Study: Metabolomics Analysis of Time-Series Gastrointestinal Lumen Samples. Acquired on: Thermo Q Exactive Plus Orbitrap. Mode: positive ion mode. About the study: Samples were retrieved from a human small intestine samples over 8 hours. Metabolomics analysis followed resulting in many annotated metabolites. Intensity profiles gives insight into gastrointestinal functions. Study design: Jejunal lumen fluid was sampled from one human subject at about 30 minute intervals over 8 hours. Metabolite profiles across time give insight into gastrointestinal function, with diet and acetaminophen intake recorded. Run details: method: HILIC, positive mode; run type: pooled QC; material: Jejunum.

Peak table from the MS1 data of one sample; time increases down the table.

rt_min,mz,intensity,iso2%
5.74,573.3581,2.8e5,-
5.75,111.0636,2.0e6,-
5.75,486.2837,6.0e5,-
5.76,74.0966,1.6e6,-
5.76,352.1611,8.6e5,-
5.76,196.0975,5.9e5,-
5.76,324.1297,2.9e5,-
5.76,290.1178,2.8e5,-
5.76,204.0873,2.5e5,-
5.76,85.1324,2.0e6,-
5.76,154.0866,6.6e5,-
5.76,539.3241,5.7e5,-
5.76,214.1502,5.4e5,-
5.76,329.0852,2.3e5,-
5.77,481.3280,1.2e6,-
5.77,214.1015,1.0e6,-
5.77,528.3002,9.1e5,-
5.77,104.1072,7.4e5,-
5.77,446.2910,4.5e5,-
5.77,275.1109,4.3e5,-
5.77,522.3556,4.1e5,-
5.77,195.1232,4.0e5,-
5.77,531.3114,3.9e5,-
5.77,298.1867,3.8e5,-
5.77,508.3396,3.8e5,-
5.77,270.1557,2.2e5,-
5.78,214.0326,6.8e5,-
5.78,462.3225,5.4e5,-
5.78,245.0596,5.0e5,-
5.78,337.2245,3.7e5,-
5.78,120.0810,3.7e5,-
5.78,301.1531,3.5e5,-
5.78,172.1084,3.5e5,-
5.78,431.3852,3.3e5,-
5.78,498.2610,2.8e5,-
5.78,742.4653,2.6e5,-
5.78,502.2577,2.2e5,-
5.79,90.0915,7.7e5,-
5.79,480.3331,4.9e5,-
5.79,214.0711,2.5e5,-
5.80,102.1280,1.1e6,-
5.80,214.1448,4.6e5,-
5.80,77.0388,1.7e6,-
5.81,90.0916,2.3e6,-
5.81,482.3254,1.4e6,-
5.81,501.3370,1.4e6,-
5.81,483.3271,8.6e5,-
5.81,484.3102,4.9e5,-
5.81,627.3880,4.6e5,-
5.81,488.2813,3.8e5,-
5.81,228.1967,2.9e5,-
5.81,243.1344,2.5e5,-
5.82,60.0447,9.6e5,-
5.82,271.1296,8.4e5,-
5.82,495.3804,6.4e5,-
5.82,466.3174,5.7e5,48
5.82,340.1611,5.7e5,-
5.82,579.2785,4.7e5,-
5.82,60.0641,4.6e5,-
5.82,210.1243,3.5e5,-
5.82,511.3760,2.9e5,-
5.82,430.2963,2.7e5,-
5.82,238.1079,2.3e5,-
5.83,480.3099,6.9e5,-
5.83,312.1299,6.0e5,-
5.83,165.1027,4.2e5,-
5.83,214.0358,3.9e5,-
5.83,92.0371,2.4e5,-
5.84,90.0915,1.1e6,-
5.84,118.0865,6.9e5,-
5.84,497.2747,5.7e5,-
5.84,533.3460,5.5e5,-
5.84,317.0853,3.4e5,-
5.84,702.4199,2.6e5,-
5.85,220.1198,1.8e6,-
5.85,130.0978,5.2e5,-
5.85,528.3194,4.8e5,-
5.85,208.0972,2.7e5,-
5.86,126.0665,1.0e6,-
5.86,478.2939,9.3e5,-
5.86,468.2505,5.6e5,-
5.86,242.1144,4.9e5,-
5.87,260.1614,4.5e5,-
5.87,628.3146,4.5e5,-
5.87,488.2765,4.0e5,-
5.87,100.0508,3.1e5,-
5.88,454.2940,1.4e6,-
5.88,102.1280,1.0e6,-
5.88,498.2899,3.6e5,-
5.88,480.2793,2.6e5,-
5.88,127.1234,2.7e5,-
5.89,74.0966,1.9e6,-
5.89,60.0641,4.6e5,-
5.89,70.0653,4.3e5,-
5.89,591.3690,3.0e5,-
5.90,84.0810,6.1e5,-
5.90,112.0872,3.9e5,-
5.91,500.2868,1.5e6,-
5.91,554.3928,1.2e6,-
5.91,60.0447,8.9e5,-
5.91,505.2422,7.9e5,-
5.91,560.3459,5.5e5,-
5.91,313.1555,5.2e5,-
5.91,177.0550,4.6e5,-
5.91,180.1024,4.4e5,-
5.91,612.4462,2.8e5,-
5.91,285.1858,2.7e5,-
5.91,561.3568,2.7e5,-
5.91,576.3745,2.1e5,-
5.92,77.0388,1.5e6,-
5.92,402.3086,1.1e6,-
5.92,118.0865,7.9e5,-
5.92,166.0728,6.6e5,-
5.92,366.2375,4.5e5,-
5.93,88.1123,8.8e5,-
5.93,388.2928,3.1e5,-
5.94,146.9807,8.9e5,-
5.94,277.1191,4.7e5,-
5.94,61.0400,3.4e5,-
5.96,430.2963,5.6e5,-
5.97,189.1603,2.6e5,-
5.97,204.0658,2.6e5,-
5.97,391.1009,2.5e5,-
5.98,352.1666,4.5e5,-
5.98,210.1132,2.6e5,-
5.98,508.3129,2.6e5,-
5.99,112.0508,1.5e6,-
5.99,118.0866,6.7e5,-
5.99,703.3880,4.3e5,-
5.99,214.0298,4.1e5,-
5.99,357.3007,2.9e5,-
5.99,252.0345,2.4e5,-
5.99,472.3153,6.0e5,-
6.00,74.0966,2.0e6,-
6.00,448.3069,7.2e5,-
6.00,511.3756,7.0e5,-
6.00,483.3440,4.8e5,-
6.00,488.2994,4.7e5,-
6.00,95.0493,4.3e5,-
6.00,140.1556,2.7e5,-
6.01,514.2847,1.3e6,-
6.01,500.3457,3.9e5,-
6.01,114.0916,3.3e5,-
6.01,572.2716,3.0e5,-
6.01,134.1179,2.7e5,-
6.01,346.2235,2.4e5,-
6.02,355.2852,2.5e6,-
6.02,701.3735,2.2e6,-
6.02,83.0606,2.2e6,-
6.02,441.3082,1.3e6,-
6.02,724.4500,1.0e6,12
6.02,60.0447,9.8e5,-
6.02,531.3113,9.4e5,-
6.02,263.2377,8.0e5,-
6.02,337.2746,5.7e5,-
6.02,101.0793,5.3e5,-
6.02,717.3476,4.7e5,-
6.02,499.3285,2.5e5,-
6.02,440.2324,2.1e5,-
6.03,74.0602,4.7e5,-
6.04,199.1082,2.6e5,-
6.05,102.1280,8.4e5,-
6.05,694.4026,7.5e5,-
6.05,699.3581,5.7e5,-
6.05,353.2697,3.9e5,-
6.07,147.0768,4.0e5,-
6.07,264.1463,5.3e5,-
6.07,304.1876,4.5e5,-
6.08,77.0387,1.6e6,-
6.08,430.2963,1.4e6,-
6.08,528.2640,9.7e5,-
6.08,140.0710,7.2e5,-
6.08,323.1722,4.8e5,-
6.08,309.1566,4.6e5,-
6.08,287.1011,3.4e5,-
6.08,452.2781,2.5e5,-
6.08,545.2907,2.3e5,-
6.09,696.4183,2.0e6,-
6.09,370.1506,1.6e6,-
6.09,310.1770,1.5e6,-
6.09,701.3736,1.3e6,-
6.09,196.0975,7.2e5,-
6.09,208.0973,5.2e5,-
6.09,355.2852,5.1e5,-
6.09,724.4497,4.5e5,-
6.09,392.1324,4.3e5,-
6.09,263.2378,2.6e5,-
6.10,480.2791,2.6e5,-
6.11,118.0656,2.5e6,-
6.11,415.2923,4.4e5,-
6.11,168.1024,3.3e5,-
6.11,492.1877,2.9e5,-
6.11,182.0679,2.8e5,-
6.11,588.3620,2.5e5,-
6.12,235.1196,8.4e5,-
6.12,286.1518,2.6e5,-
6.13,60.0447,8.2e5,-
6.13,228.0984,6.7e5,-
6.13,484.2918,3.5e5,-
6.13,455.1897,2.8e5,-
6.14,146.9807,8.0e5,-
6.14,369.1190,5.4e5,-
6.14,282.1457,2.5e5,-
6.14,77.0387,1.5e6,-
6.14,161.0925,8.2e5,-
6.14,414.1767,4.8e5,-
6.14,511.3758,3.9e5,-
6.14,218.1869,2.2e5,-
6.15,547.3426,1.4e6,7
6.15,118.0868,8.5e5,-
6.15,530.3163,7.2e5,-
6.15,88.1123,6.9e5,-
6.15,257.1867,4.1e5,-
6.15,512.3052,3.9e5,-
6.15,254.1030,3.5e5,-
6.15,144.0659,3.0e5,-
6.15,494.2948,2.5e5,-
6.15,552.2978,2.4e5,-
6.16,533.3269,1.7e6,-
6.16,516.3003,9.1e5,-
6.16,376.2355,5.2e5,-
6.16,498.2894,4.7e5,-
6.16,480.2790,2.3e5,-
6.16,538.2827,2.1e5,-
6.17,275.0921,5.3e5,-
6.17,340.1638,4.9e5,-
6.17,314.0927,3.4e5,-
6.17,423.2037,2.9e5,-
6.17,273.1455,2.6e5,-
6.17,591.1696,2.2e5,-
6.18,214.1481,6.6e5,-
6.18,334.2134,3.2e5,-
6.18,126.0666,2.5e5,-
6.18,259.1482,4.5e5,-
6.18,101.0793,4.5e5,-
6.18,625.1785,2.5e5,-
6.19,111.0920,6.7e5,-
6.20,83.0606,2.0e6,-
6.20,106.0866,5.9e5,-
6.20,309.1817,2.6e5,-
6.21,289.2243,5.8e5,-
6.21,214.1058,3.9e5,-
6.21,244.0975,2.7e5,-
6.22,342.2397,1.2e6,-
6.22,414.3015,1.0e6,-
6.22,118.0865,9.6e5,-
6.22,303.2399,9.3e5,-
6.22,265.1778,8.4e5,-
6.22,267.1686,8.0e5,-
6.22,489.3660,5.4e5,-
6.22,86.0966,4.5e5,-
6.22,235.1295,4.4e5,-
6.22,420.1875,4.0e5,-
6.22,115.1233,2.7e5,-
6.22,611.3459,2.4e5,-
6.22,61.2953,2.2e5,-
6.22,60.0447,6.9e5,-
6.22,139.1233,5.1e5,-
6.22,113.1076,4.0e5,-
6.22,512.2683,2.7e5,-
6.23,214.1507,4.1e5,-
6.23,435.2611,3.8e5,-
6.24,160.0972,1.2e6,-
6.24,72.0810,2.3e5,-
6.25,140.0709,2.5e6,-
6.25,488.2996,1.6e6,-
6.25,730.4653,1.2e6,13
6.25,504.2731,7.0e5,-
6.25,654.3514,6.0e5,-
6.25,224.1286,5.9e5,-
6.25,780.4308,5.6e5,-
6.25,120.0810,3.6e5,-
6.25,60.0447,7.8e5,-
6.25,513.3814,4.4e5,-
6.26,415.2930,2.4e5,-
6.27,133.1015,4.7e5,-
6.27,181.1016,4.5e5,-
6.27,170.0968,3.5e5,-
6.28,91.0544,2.3e6,-
6.28,128.0623,2.3e6,-
6.28,120.8335,2.1e6,-
6.28,116.8277,1.9e6,-
6.28,141.0702,1.7e6,-
6.28,112.0743,1.6e6,-
6.28,209.1330,1.5e6,-
6.28,143.0859,1.3e6,-
6.28,120.8363,1.3e6,-
6.28,129.0701,1.2e6,-
6.28,107.5717,1.2e6,-
6.28,116.8304,1.1e6,-
6.28,169.1016,1.0e6,-
6.28,119.0858,1.0e6,-
6.28,112.0768,9.3e5,-
6.28,145.1015,9.3e5,-
6.28,183.1173,8.1e5,-
6.28,107.5741,7.4e5,-
6.28,171.1173,6.7e5,-
6.28,165.0703,6.7e5,-
6.28,159.1173,6.6e5,-
6.28,153.0702,6.0e5,-
6.28,121.0844,5.8e5,-
6.28,319.2427,5.6e5,-
6.28,483.1431,5.4e5,-
6.28,199.1486,5.2e5,-
6.28,107.0858,5.1e5,-
6.28,469.1059,4.9e5,-
6.28,156.0938,4.5e5,-
6.28,112.3253,4.2e5,-
6.28,103.0693,4.2e5,-
6.28,117.0787,3.5e5,-
6.28,121.0870,3.5e5,-
6.28,107.8228,2.8e5,-
6.28,112.3275,2.4e5,-
6.28,95.0857,2.2e5,-
6.29,337.2533,2.4e6,-
6.29,105.0701,2.1e6,-
6.29,115.0545,1.6e6,-
6.29,157.1016,1.5e6,-
6.29,142.0781,1.2e6,-
6.29,155.0859,1.2e6,-
6.29,131.0858,1.1e6,-
6.29,117.0701,7.4e5,-
6.29,227.1437,5.5e5,-
6.29,167.0859,5.1e5,-
6.29,81.0701,4.8e5,-
6.29,79.0544,4.7e5,-
6.29,185.1330,2.9e5,-
6.29,126.0222,2.8e5,-
6.29,103.0712,2.5e5,-
6.29,168.0937,2.2e5,-
6.29,536.3265,1.7e6,-
6.29,133.3291,1.7e6,-
6.29,133.3323,1.0e6,-
6.29,179.0859,6.2e5,-
6.29,304.1788,6.0e5,-
6.29,533.5514,5.0e5,-
6.29,133.5800,4.6e5,-
6.29,133.5828,2.8e5,-
6.30,497.3597,4.4e5,-
6.30,93.0701,4.2e5,-
6.31,747.3849,6.5e5,-
6.31,479.2871,2.2e5,-
6.32,561.3579,1.0e6,-
6.32,338.3427,3.3e5,-
6.32,288.1239,2.3e5,-
6.32,229.1189,7.9e5,-
6.32,226.1809,2.9e5,-
6.33,265.1778,7.0e5,-
6.33,415.2926,4.5e5,-
6.33,160.0973,2.6e5,-
6.34,330.2396,7.1e5,-
6.34,214.0355,4.2e5,-
6.34,228.1967,3.0e5,-
6.35,744.4814,1.7e6,13
6.35,83.0606,1.6e6,-
6.35,214.1023,1.1e6,-
6.35,504.2734,4.6e5,-
6.35,77.0387,1.7e6,-
6.35,88.1123,7.4e5,-
6.35,531.3111,4.3e5,-
6.35,605.4006,3.9e5,-
6.35,142.0042,2.3e5,-
6.36,141.0872,1.8e6,-
6.36,488.2996,1.6e6,-
6.36,137.0715,7.1e5,-
6.36,60.0641,4.1e5,-
6.36,97.0843,4.0e5,-
6.36,483.2542,3.8e5,-
6.36,96.0762,3.4e5,-
6.37,139.0841,7.1e5,-
6.37,783.4922,3.5e5,-
6.37,210.1132,3.0e5,-
6.38,318.1821,1.1e6,-
6.38,433.2458,4.9e5,-
6.38,369.1191,2.9e5,-
6.38,214.0325,6.6e5,-
6.38,490.2084,2.6e5,-
6.38,105.0450,2.3e5,-
6.39,163.1333,1.0e6,-
6.39,449.3378,8.1e5,-
6.39,427.2927,7.8e5,-
6.39,214.1446,4.5e5,-
6.39,450.3235,4.2e5,-
6.39,116.0821,3.9e5,-
6.39,173.1403,3.6e5,-
6.39,412.2103,2.3e5,-
6.40,122.0967,1.9e6,-
6.40,509.3600,1.1e6,-
6.40,481.3283,8.7e5,-
6.40,530.2795,7.2e5,-
6.40,113.1076,6.0e5,-
6.40,423.7484,5.4e5,-
6.40,446.2911,5.1e5,-
6.40,454.2938,3.0e5,-
6.40,780.4301,2.8e5,-
6.40,846.4906,2.2e5,-
6.41,263.1034,5.1e5,-
6.41,500.2880,2.2e5,-
6.42,137.0462,1.9e6,-
6.42,269.0888,1.0e6,-
